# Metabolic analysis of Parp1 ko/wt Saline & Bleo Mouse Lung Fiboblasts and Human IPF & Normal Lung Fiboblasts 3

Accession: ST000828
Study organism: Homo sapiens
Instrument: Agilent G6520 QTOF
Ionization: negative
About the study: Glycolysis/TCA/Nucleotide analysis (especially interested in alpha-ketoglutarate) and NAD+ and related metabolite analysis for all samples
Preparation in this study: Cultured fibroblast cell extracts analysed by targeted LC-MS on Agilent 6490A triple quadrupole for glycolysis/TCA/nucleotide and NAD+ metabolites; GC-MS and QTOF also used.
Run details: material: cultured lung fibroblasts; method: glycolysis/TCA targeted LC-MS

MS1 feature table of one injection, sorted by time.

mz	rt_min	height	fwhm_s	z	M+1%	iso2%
258.921	33.38	1.4e3	19	-	-	-
177.039	33.38	1.0e3	12	-	-	-
1034.993	33.38	8.6e2	40	-	-	-
152.933	33.38	6.4e2	21	-	-	-
330.918	33.40	9.5e2	40	-	-	-
150.934	33.41	8.0e2	23	-	-	-
151.051	33.41	7.9e2	19	-	-	-
299.003	33.41	7.6e2	19	-	-	-
357.929	33.43	7.2e2	47	-	-	-
994.029	33.43	7.2e2	99	-	-	-
593.972	33.43	6.8e2	24	-	-	-
276.049	33.43	6.2e2	25	-	-	-
962.997	33.43	5.6e2	39	-	-	-
281.248	33.45	1.2e3	34	-	-	-
884.009	33.45	7.4e2	8	-	-	-
724.487	33.45	7.0e2	34	-	-	-
303.231	33.45	5.7e2	30	-	-	-
274.051	33.53	1.3e3	74	-	-	-
253.217	33.55	1.3e3	100	-	-	-
305.019	33.55	1.0e3	51	-	-	-
341.003	33.55	5.9e2	18	-	-	-
250.039	33.56	6.3e2	25	-	-	-
185.150	33.58	5.9e2	9	-	-	-
1046.003	33.60	8.9e2	30	-	-	-
325.017	33.60	8.1e2	9	-	-	-
449.098	33.60	5.9e2	49	-	-	-
387.011	33.63	5.7e2	11	-	-	-
286.908	33.65	9.9e2	4	-	-	-
174.956	33.65	5.9e2	15	-	-	-
225.077	33.65	5.9e2	8	-	-	-
293.179	33.66	7.9e2	49	-	-	-
316.062	33.66	6.7e2	20	-	-	-
209.069	33.66	6.4e2	8	-	-	-
423.089	33.66	6.3e2	32	-	-	-
258.921	33.68	1.4e3	32	-	-	-
136.933	33.68	9.8e2	41	-	-	-
181.002	33.68	7.3e2	6	-	-	-
312.907	33.68	7.0e2	50	-	-	-
269.248	33.71	6.8e2	15	-	-	-
305.247	33.71	6.5e2	22	-	-	-
195.030	33.71	6.2e2	11	-	-	-
345.009	33.71	5.7e2	18	-	-	-
299.004	33.73	8.2e2	11	-	-	-
1034.997	33.73	6.8e2	19	-	-	-
262.062	33.75	6.1e2	35	-	-	-
151.053	33.76	9.2e2	18	-	-	-
223.019	33.76	8.6e2	17	-	-	-
345.091	33.76	6.7e2	6	-	-	-
387.017	33.76	6.5e2	9	-	-	-
999.016	33.78	8.5e2	67	-	-	-
989.010	33.78	5.9e2	21	-	-	-
288.908	33.81	6.6e2	21	-	-	-
250.035	33.81	5.7e2	8	-	-	-
263.053	33.83	1.3e3	25	-	-	-
271.152	33.83	6.6e2	10	-	-	-
211.065	33.83	6.5e2	31	-	-	-
174.986	33.83	6.2e2	9	-	-	-
357.930	33.85	7.4e2	11	-	-	-
593.977	33.85	5.7e2	11	-	-	-
177.040	33.88	9.0e2	63	-	-	-
481.961	33.91	6.0e2	5	-	-	-
347.011	33.93	8.7e2	25	-	-	-
152.932	33.93	6.3e2	17	-	-	-
469.943	33.93	6.2e2	52	-	-	-
174.991	33.95	8.7e2	13	-	-	-
130.086	33.96	8.8e2	18	-	-	-
299.001	33.96	6.9e2	10	-	-	-
234.003	33.96	6.4e2	24	-	-	-
150.931	33.98	7.3e2	15	-	-	-
116.072	33.98	6.5e2	39	-	-	-
130.090	33.98	5.6e2	7	-	-	-
113.022	34.00	5.8e2	25	-	-	-
281.247	34.08	1.4e3	55	-	-	-
593.979	34.08	5.8e2	34	-	-	-
208.071	34.10	1.5e3	92	-	-	-
209.068	34.10	7.5e2	39	-	-	-
269.245	34.10	7.4e2	32	-	-	-
325.012	34.10	6.5e2	5	-	-	-
176.987	34.11	1.1e3	85	-	-	-
1008.002	34.11	1.1e3	52	-	-	-
210.928	34.13	1.5e3	5	-	-	-
982.302	34.13	8.4e2	7	-	-	-
299.001	34.13	8.3e2	6	-	-	-
151.052	34.13	7.8e2	33	-	-	-
183.005	34.13	7.7e2	38	-	-	-
968.998	34.13	6.6e2	42	-	-	-
152.934	34.13	5.8e2	17	-	-	-
286.911	34.15	7.6e2	32	-	-	-
357.928	34.15	6.1e2	7	-	-	-
250.038	34.16	6.9e2	8	-	-	-
724.482	34.16	5.9e2	12	-	-	-
305.246	34.18	6.8e2	17	-	-	-
828.990	34.18	6.5e2	24	-	-	-
1092.139	34.18	5.9e2	18	-	-	-
994.024	34.20	6.1e2	16	-	-	-
325.018	34.23	7.7e2	19	-	-	-
725.517	34.25	5.9e2	9	-	-	-
136.930	34.28	6.5e2	19	-	-	-
423.090	34.28	6.4e2	14	-	-	-
1008.010	34.30	9.7e2	13	-	-	-
286.915	34.31	7.5e2	7	-	-	-
176.990	34.35	8.5e2	9	-	-	-
724.489	34.35	5.8e2	26	-	-	-
481.964	34.38	6.4e2	25	-	-	-
262.065	34.38	5.9e2	7	-	-	-
1022.048	34.38	5.9e2	12	-	-	-
174.990	34.41	9.7e2	28	-	-	-
121.031	34.43	1.0e3	21	-	-	-
271.157	34.45	7.0e2	27	-	-	-
293.177	34.46	6.7e2	26	-	-	-
195.028	34.46	5.9e2	18	-	-	-
274.052	34.48	1.2e3	12	-	-	-
357.931	34.48	8.2e2	44	-	-	-
265.147	34.48	5.9e2	17	-	-	-
195.033	34.48	5.7e2	18	-	-	-
129.090	34.50	1.1e3	27	-	-	-
250.038	34.50	6.2e2	15	-	-	-
262.060	34.50	6.2e2	7	-	-	-
325.010	34.51	6.1e2	10	-	-	-
143.107	34.53	1.5e3	104	-	-	-
299.000	34.53	9.9e2	22	-	-	-
305.247	34.53	6.5e2	21	-	-	-
994.034	34.53	5.7e2	13	-	-	-
286.911	34.55	6.2e2	20	-	-	-
417.069	34.56	6.1e2	7	-	-	-
248.045	34.61	1.4e3	26	-	-	-
176.986	34.61	9.1e2	13	-	-	-
225.079	34.61	6.8e2	54	-	-	-
209.070	34.61	5.7e2	18	-	-	-
181.000	34.63	6.5e2	22	-	-	-
332.914	34.66	7.0e2	15	-	-	-
725.505	34.66	6.2e2	13	-	-	-
174.992	34.70	7.9e2	9	-	-	-
234.003	34.70	5.8e2	16	-	-	-
152.933	34.73	8.8e2	7	-	-	-
345.013	34.73	6.0e2	12	-	-	-
116.070	34.76	5.7e2	13	-	-	-
130.088	34.78	6.1e2	11	-	-	-
286.910	34.80	6.0e2	17	-	-	-
177.033	34.81	6.9e2	6	-	-	-
211.064	34.81	6.0e2	17	-	-	-
136.929	34.81	5.6e2	9	-	-	-
235.181	34.83	1.1e3	10	-	-	-
935.961	34.85	1.1e3	13	-	-	-
785.981	34.85	6.9e2	11	-	-	-
262.059	34.85	5.9e2	23	-	-	-
269.246	34.86	7.0e2	7	-	-	-
